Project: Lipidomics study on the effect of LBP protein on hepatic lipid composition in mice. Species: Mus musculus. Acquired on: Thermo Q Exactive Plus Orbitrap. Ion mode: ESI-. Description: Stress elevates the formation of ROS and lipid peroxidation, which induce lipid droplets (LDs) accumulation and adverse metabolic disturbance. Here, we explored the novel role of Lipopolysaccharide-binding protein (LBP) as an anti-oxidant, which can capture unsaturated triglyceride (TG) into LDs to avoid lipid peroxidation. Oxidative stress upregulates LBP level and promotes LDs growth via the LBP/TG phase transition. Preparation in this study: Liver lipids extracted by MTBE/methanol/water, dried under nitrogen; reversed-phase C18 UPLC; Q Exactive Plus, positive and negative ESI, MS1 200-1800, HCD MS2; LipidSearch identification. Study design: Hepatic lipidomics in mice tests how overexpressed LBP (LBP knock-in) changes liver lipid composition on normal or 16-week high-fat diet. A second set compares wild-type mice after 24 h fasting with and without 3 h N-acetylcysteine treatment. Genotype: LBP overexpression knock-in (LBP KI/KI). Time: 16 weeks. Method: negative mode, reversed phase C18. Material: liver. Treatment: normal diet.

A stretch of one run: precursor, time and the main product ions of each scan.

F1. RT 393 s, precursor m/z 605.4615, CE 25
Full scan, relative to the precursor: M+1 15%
W 0-10%: m/z 112.9838, 263.1989, 288.9475, 332.8569, 350.2330
VS 70-100%: m/z 605.4615

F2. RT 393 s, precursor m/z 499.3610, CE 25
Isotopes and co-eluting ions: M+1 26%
W 0-10%: m/z 93.0399, 97.0639, 169.0850, 217.2559, 300.1695, 304.9114, 429.2075
M 10-30%: m/z 158.9768, 174.9533, 226.9640, 250.8946
S 30-70%: m/z 187.0964, 243.1219, 261.1323, 294.8836, 499.3635
VS 70-100%: m/z 125.0953, 255.2308

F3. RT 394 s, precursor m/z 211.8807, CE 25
M 10-30%: m/z 211.8806
VS 70-100%: m/z 126.9032

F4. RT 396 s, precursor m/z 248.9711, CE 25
W 0-10%: m/z 136.9079
S 30-70%: m/z 180.9105, 248.9714
VS 70-100%: m/z 112.9838

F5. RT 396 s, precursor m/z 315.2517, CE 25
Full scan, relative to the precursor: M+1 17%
W 0-10%: m/z 103.0638, 112.9836, 126.9031, 170.0744, 178.8959, 178.9542, 227.2330, 246.8070, 246.8829, 246.9429, 287.2199, 297.2426
VS 70-100%: m/z 315.2516

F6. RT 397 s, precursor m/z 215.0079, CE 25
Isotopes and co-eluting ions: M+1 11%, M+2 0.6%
W 0-10%: m/z 214.9584, 215.0469, 215.0565, 215.1251
VS 70-100%: m/z 215.0078

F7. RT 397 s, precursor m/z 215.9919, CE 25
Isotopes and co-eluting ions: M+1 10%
W 0-10%: m/z 144.0070
VS 70-100%: m/z 215.9913

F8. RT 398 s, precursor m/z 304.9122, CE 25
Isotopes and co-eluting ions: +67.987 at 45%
W 0-10%: m/z 158.9768, 248.9210, 276.9180, 304.9114
M 10-30%: m/z 146.9594
VS 70-100%: m/z 174.9541

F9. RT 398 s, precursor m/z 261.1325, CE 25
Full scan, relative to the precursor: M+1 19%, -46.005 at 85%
W 0-10%: m/z 82.9068, 90.9319, 110.9271, 256.1870
M 10-30%: m/z 126.9031, 214.9239
S 30-70%: m/z 125.0954, 261.1326
VS 70-100%: m/z 187.0956

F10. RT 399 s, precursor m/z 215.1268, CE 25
W 0-10%: m/z 214.9583, 215.0462, 215.1255
VS 70-100%: m/z 215.0076

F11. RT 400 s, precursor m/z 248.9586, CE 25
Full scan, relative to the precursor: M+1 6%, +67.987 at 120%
W 0-10%: m/z 136.9082
S 30-70%: m/z 180.9103
VS 70-100%: m/z 112.9837

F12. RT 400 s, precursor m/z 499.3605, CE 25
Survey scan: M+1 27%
W 0-10%: m/z 97.0643, 136.0176, 141.0539, 250.8953, 258.1074, 303.0211, 362.8789
M 10-30%: m/z 158.9765, 174.9546, 226.9637
S 30-70%: m/z 187.0953, 243.1208, 261.1317, 294.8856, 499.3610
VS 70-100%: m/z 125.0951, 255.2307
